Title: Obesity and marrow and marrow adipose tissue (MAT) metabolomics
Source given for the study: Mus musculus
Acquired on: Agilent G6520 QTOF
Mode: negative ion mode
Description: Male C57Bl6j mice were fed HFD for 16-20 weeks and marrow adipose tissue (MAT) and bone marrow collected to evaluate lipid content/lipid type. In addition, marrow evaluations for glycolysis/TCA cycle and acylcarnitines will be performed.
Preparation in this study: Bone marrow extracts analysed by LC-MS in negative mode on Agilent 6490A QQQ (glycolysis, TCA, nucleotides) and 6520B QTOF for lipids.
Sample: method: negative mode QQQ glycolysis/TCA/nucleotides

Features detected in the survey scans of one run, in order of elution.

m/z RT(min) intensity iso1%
128.032 9.51 9.3e2 -
281.253 9.51 8.9e2 -
444.983 9.51 7.3e2 -
253.016 9.52 1.3e3 -
340.036 9.52 8.2e2 -
195.036 9.52 8.1e2 -
346.881 9.52 7.7e2 -
529.285 9.52 7.5e2 -
516.273 9.52 7.5e2 -
472.250 9.54 9.2e2 -
195.906 9.54 8.0e2 -
360.146 9.54 7.9e2 -
272.891 9.56 9.1e2 -
136.934 9.56 7.9e2 -
263.058 9.57 1.5e3 -
212.932 9.57 1.3e3 -
257.928 9.57 1.2e3 -
128.034 9.57 1.1e3 -
293.180 9.57 7.8e2 -
198.959 9.57 7.5e2 -
272.887 9.59 1.0e3 -
488.273 9.59 8.9e2 -
423.097 9.59 7.9e2 -
319.091 9.59 7.5e2 -
390.135 9.61 9.2e2 -
212.930 9.62 1.2e3 -
343.108 9.62 7.4e2 -
253.011 9.64 1.2e3 -
290.911 9.64 8.5e2 -
337.901 9.64 8.1e2 -
265.151 9.66 7.7e2 -
306.064 9.67 9.1e2 -
332.918 9.67 7.4e2 -
415.177 9.71 7.7e2 -
152.885 9.72 8.5e2 -
517.275 9.74 8.4e2 -
343.111 9.74 8.0e2 -
328.963 9.76 8.1e2 -
500.254 9.76 7.4e2 -
290.073 9.79 1.1e3 -
461.273 9.79 1.1e3 -
257.928 9.79 1.1e3 -
270.905 9.79 8.5e2 -
112.017 9.81 1.5e3 -
330.088 9.81 1.3e3 -
488.278 9.81 9.0e2 -
193.055 9.82 8.8e2 -
209.065 9.82 8.6e2 -
297.033 9.84 1.1e3 -
119.022 9.84 9.6e2 -
445.233 9.84 8.2e2 -
209.069 9.86 9.8e2 -
421.226 9.86 8.0e2 -
473.259 9.86 7.8e2 -
367.068 9.87 1.2e3 -
515.284 9.87 1.0e3 -
391.124 9.87 8.2e2 -
269.249 9.87 7.8e2 -
253.015 9.89 1.0e3 -
430.981 9.89 7.4e2 -
289.092 9.91 8.0e2 -
119.019 9.92 1.1e3 -
198.957 9.92 9.0e2 -
59.015 9.97 1.3e3 -
195.037 9.99 8.4e2 -
391.120 10.00 8.4e2 -
259.923 10.00 7.6e2 -
390.130 10.02 1.1e3 -
431.183 10.02 8.7e2 -
275.107 10.02 8.1e2 -
318.067 10.04 1.1e3 -
367.064 10.04 9.3e2 -
513.294 10.04 8.9e2 -
360.143 10.04 8.1e2 -
370.874 10.04 7.5e2 -
471.258 10.05 8.6e2 -
280.986 10.05 8.3e2 -
253.218 10.05 7.6e2 -
227.203 10.07 1.6e3 -
346.096 10.09 1.4e3 -
290.911 10.09 1.1e3 -
297.031 10.10 9.9e2 -
333.109 10.12 7.8e2 -
516.271 10.12 7.6e2 -
297.034 10.14 1.0e3 -
502.255 10.14 1.0e3 -
257.932 10.14 8.9e2 -
290.075 10.14 8.3e2 -
360.140 10.14 8.0e2 -
396.868 10.15 1.1e3 -
517.278 10.15 7.7e2 -
340.038 10.17 8.9e2 -
325.183 10.17 7.7e2 -
241.219 10.19 1.3e3 -
488.270 10.19 1.1e3 -
330.981 10.19 1.1e3 -
403.002 10.19 9.2e2 -
530.294 10.19 7.4e2 -
531.283 10.20 7.8e2 -
463.274 10.20 7.4e2 -
209.068 10.22 8.9e2 -
265.149 10.24 8.1e2 -
501.267 10.25 1.2e3 -
198.955 10.25 8.3e2 -
257.930 10.27 1.1e3 -
488.276 10.29 1.1e3 -
275.054 10.30 9.1e2 -
136.934 10.32 7.7e2 -
235.925 10.32 7.4e2 -
311.911 10.34 1.0e3 -
211.935 10.34 9.8e2 -
513.292 10.34 9.7e2 -
346.879 10.34 9.4e2 -
389.019 10.35 7.9e2 -
196.996 10.35 7.5e2 -
515.282 10.37 1.1e3 -
358.157 10.37 7.6e2 -
367.068 10.39 1.2e3 -
245.091 10.39 8.1e2 -
290.070 10.40 9.8e2 -
119.021 10.40 9.6e2 -
330.085 10.42 9.5e2 -
332.920 10.42 8.4e2 -
458.223 10.42 7.3e2 -
275.058 10.44 7.9e2 -
348.093 10.45 8.2e2 -
461.269 10.47 1.4e3 -
488.270 10.49 1.2e3 -
330.975 10.49 1.1e3 -
259.923 10.49 9.4e2 -
128.035 10.50 1.2e3 -
198.956 10.50 1.0e3 -
390.130 10.52 1.2e3 -
270.904 10.52 9.4e2 -
333.107 10.52 9.2e2 -
430.977 10.52 8.3e2 -
391.130 10.52 7.6e2 -
422.111 10.52 7.4e2 -
253.012 10.54 1.1e3 -
421.221 10.55 7.8e2 -
275.106 10.57 8.5e2 -
517.273 10.57 7.7e2 -
290.072 10.59 1.0e3 -
318.073 10.59 8.3e2 -
297.031 10.60 9.2e2 -
281.250 10.60 8.4e2 -
445.231 10.60 8.1e2 -
263.059 10.62 1.0e3 -
195.039 10.62 8.3e2 -
209.066 10.63 9.0e2 -
370.870 10.63 7.8e2 -
195.035 10.67 1.1e3 -
330.980 10.67 1.0e3 -
311.914 10.67 8.5e2 -
374.142 10.67 8.0e2 -
503.277 10.68 1.5e3 -
517.283 10.68 8.5e2 -
346.883 10.68 7.7e2 -
431.178 10.70 9.5e2 -
259.925 10.72 9.8e2 -
390.129 10.73 1.3e3 -
343.104 10.73 7.7e2 -
319.092 10.73 7.5e2 -
360.143 10.75 9.4e2 -
367.067 10.77 1.2e3 -
257.928 10.77 1.0e3 -
297.032 10.77 9.6e2 -
330.090 10.77 9.0e2 -
444.240 10.77 8.7e2 -
285.103 10.78 1.0e3 -
471.256 10.78 9.8e2 -
517.275 10.85 8.2e2 -
275.057 10.87 9.6e2 -
311.911 10.90 1.4e3 -
531.290 10.90 9.1e2 -
306.066 10.90 8.2e2 -
313.911 10.90 8.0e2 -
270.900 10.92 8.7e2 -
516.280 10.92 7.4e2 -
431.181 10.93 1.0e3 -
390.133 10.93 1.0e3 -
209.069 10.93 8.5e2 -
445.228 10.95 9.4e2 -
288.069 10.97 1.7e3 -
391.125 10.97 8.6e2 41
333.106 10.97 7.5e2 -
250.042 10.98 1.3e3 -
463.270 11.00 8.6e2 -
257.929 11.02 1.1e3 -
444.243 11.02 1.0e3 -
502.256 11.03 1.2e3 -
663.344 11.03 8.8e2 48
119.026 11.03 7.4e2 -
531.289 11.05 1.1e3 -
177.039 11.05 9.2e2 -
419.215 11.05 8.5e2 -
270.905 11.05 7.8e2 -
263.056 11.07 9.8e2 -
253.015 11.08 1.3e3 -
474.237 11.08 7.8e2 -
462.267 11.08 7.4e2 -
313.913 11.10 8.3e2 -
330.925 11.12 1.5e3 -
488.281 11.12 1.5e3 -
380.979 11.13 9.9e2 -
195.035 11.13 9.4e2 -
346.094 11.13 8.5e2 -
332.920 11.15 9.1e2 -
340.044 11.15 8.1e2 -
209.067 11.17 1.2e3 -
343.112 11.17 8.3e2 -
328.020 11.18 8.0e2 -
661.374 11.18 7.5e2 -
473.256 11.20 8.1e2 -
500.263 11.20 7.9e2 -
280.989 11.20 7.7e2 -
263.059 11.23 1.1e3 -
272.890 11.23 8.2e2 -
516.274 11.23 7.7e2 -
502.260 11.25 1.3e3 -
253.020 11.27 1.3e3 -
290.072 11.27 1.1e3 -
359.113 11.27 7.5e2 -
367.068 11.28 1.1e3 -
325.184 11.28 8.9e2 -
543.290 11.28 8.5e2 -
275.057 11.30 8.4e2 -
463.270 11.30 8.1e2 -
504.275 11.31 7.4e2 -
517.280 11.33 1.2e3 -
195.038 11.33 8.2e2 -
132.870 11.33 8.1e2 -
297.031 11.33 7.9e2 -
505.278 11.35 1.0e3 -
230.989 11.35 1.0e3 -
358.161 11.35 9.2e2 -
259.925 11.36 7.7e2 -
330.978 11.38 1.3e3 -
372.138 11.38 1.2e3 -
263.056 11.38 8.8e2 -
275.110 11.38 8.0e2 -
330.922 11.40 1.5e3 -
270.906 11.40 1.2e3 -
346.100 11.40 1.1e3 -
516.274 11.40 9.3e2 -
473.253 11.40 8.7e2 -
180.995 11.40 8.7e2 -
545.291 11.40 8.0e2 -
431.178 11.41 1.0e3 -
463.266 11.41 9.5e2 -
474.248 11.41 9.2e2 -
462.273 11.41 8.6e2 -
370.873 11.41 8.0e2 -
360.145 11.43 1.0e3 -
474.238 11.43 9.1e2 -
490.278 11.43 7.4e2 -
444.239 11.45 1.0e3 -
338.898 11.45 7.4e2 -
527.282 11.48 1.0e3 -
330.089 11.48 1.0e3 -
333.114 11.48 9.1e2 -
488.275 11.51 1.4e3 -
544.289 11.51 7.9e2 -
396.869 11.53 1.1e3 -
458.223 11.53 1.1e3 -
530.302 11.53 7.8e2 -
330.980 11.56 1.1e3 -
119.020 11.58 9.8e2 -
445.229 11.60 9.2e2 -
209.067 11.60 9.1e2 -
391.121 11.60 9.0e2 -
528.278 11.60 7.8e2 -
471.256 11.61 9.7e2 -
431.177 11.63 1.0e3 41
180.991 11.63 8.4e2 -
543.291 11.63 8.1e2 -
697.353 11.63 8.0e2 45
227.202 11.63 7.8e2 -
474.245 11.63 7.4e2 -
281.252 11.65 9.0e2 -
671.340 11.65 8.4e2 -
297.035 11.65 7.3e2 -
285.102 11.66 8.7e2 -
530.311 11.66 8.5e2 -
516.285 11.66 8.5e2 -
471.262 11.68 1.1e3 -
586.350 11.68 9.5e2 -
390.132 11.70 1.3e3 -
531.292 11.70 1.1e3 -
431.184 11.70 1.0e3 -
174.062 11.70 7.5e2 -
348.882 11.70 7.4e2 -
463.272 11.71 9.5e2 -
460.232 11.71 7.9e2 -
517.281 11.75 1.4e3 36
198.957 11.76 1.0e3 -
462.269 11.76 7.8e2 -
531.297 11.80 9.7e2 -
330.087 11.80 8.4e2 -
433.300 11.81 9.0e2 -
474.248 11.85 9.6e2 -
499.274 11.85 8.1e2 -
463.267 11.86 9.9e2 -
253.220 11.86 7.7e2 -
516.279 11.88 9.5e2 -
119.024 11.88 9.1e2 -
473.261 11.90 1.1e3 -
419.206 11.90 8.1e2 -
545.285 11.90 7.7e2 -
423.095 11.90 7.4e2 -
270.906 11.91 1.1e3 -
471.258 11.91 1.0e3 -
446.238 11.91 9.0e2 -
230.988 11.91 9.0e2 -
499.281 11.91 8.8e2 -
530.304 11.93 9.5e2 -
250.045 11.94 1.1e3 -
380.975 11.94 7.4e2 -
661.378 11.96 8.5e2 -
474.244 11.98 8.8e2 -
502.263 12.01 1.5e3 -
462.267 12.01 9.9e2 -
289.094 12.01 9.8e2 -
516.279 12.01 9.4e2 -
527.282 12.03 1.0e3 -
313.912 12.04 9.2e2 -
445.233 12.06 1.0e3 -
348.094 12.06 8.9e2 -
259.924 12.08 9.1e2 -
500.270 12.08 8.5e2 -
471.262 12.08 8.3e2 -
294.890 12.08 8.0e2 -
545.295 12.09 9.0e2 -
233.062 12.09 8.8e2 -
340.039 12.09 8.7e2 -
514.286 12.09 8.4e2 -
153.870 12.11 1.2e3 -
285.100 12.11 1.0e3 -
119.020 12.11 9.9e2 -
253.017 12.13 1.3e3 -
281.251 12.13 9.3e2 -
543.294 12.14 8.9e2 -
276.935 12.14 7.7e2 -
309.107 12.14 7.6e2 -
289.099 12.16 9.7e2 -
471.259 12.16 9.5e2 -
499.278 12.16 9.4e2 -
332.921 12.16 9.1e2 -
227.204 12.16 8.7e2 -
446.243 12.16 8.1e2 -
318.069 12.18 1.1e3 -
490.281 12.18 1.0e3 -
297.034 12.18 8.2e2 -
374.145 12.18 7.8e2 -
343.108 12.18 7.4e2 -
663.350 12.19 1.0e3 -
263.060 12.19 9.4e2 -
338.903 12.19 8.0e2 -
458.224 12.21 1.0e3 -
356.998 12.23 1.3e3 -
697.355 12.23 8.9e2 -
528.286 12.23 7.6e2 -
250.041 12.24 1.1e3 -
473.264 12.24 1.0e3 -
699.360 12.26 8.1e2 -
291.102 12.26 7.6e2 -
270.909 12.28 1.0e3 -
360.139 12.29 1.1e3 -
335.907 12.29 9.7e2 -
177.041 12.29 9.3e2 -
431.183 12.29 8.5e2 -
517.280 12.31 1.5e3 -
195.036 12.31 1.3e3 -
635.359 12.31 9.8e2 -
505.278 12.31 9.4e2 -
543.292 12.31 9.2e2 -
290.073 12.31 9.0e2 -
499.275 12.31 8.5e2 -
330.089 12.31 8.4e2 -
765.348 12.31 7.8e2 -
360.148 12.33 8.2e2 -
490.277 12.33 7.5e2 -
380.979 12.34 9.9e2 -
136.935 12.36 8.4e2 -
346.096 12.38 1.1e3 -
337.903 12.38 1.1e3 -
446.234 12.38 8.1e2 -
419.213 12.38 8.0e2 -
289.103 12.39 9.1e2 -
318.069 12.39 8.5e2 -
119.022 12.41 1.0e3 -
263.057 12.41 8.8e2 -
516.275 12.41 8.1e2 -
423.096 12.43 7.5e2 -
252.977 12.44 8.7e2 -
285.101 12.46 9.1e2 -
661.370 12.46 8.8e2 -
500.265 12.46 7.9e2 -
531.293 12.48 1.3e3 -
257.930 12.48 1.3e3 -
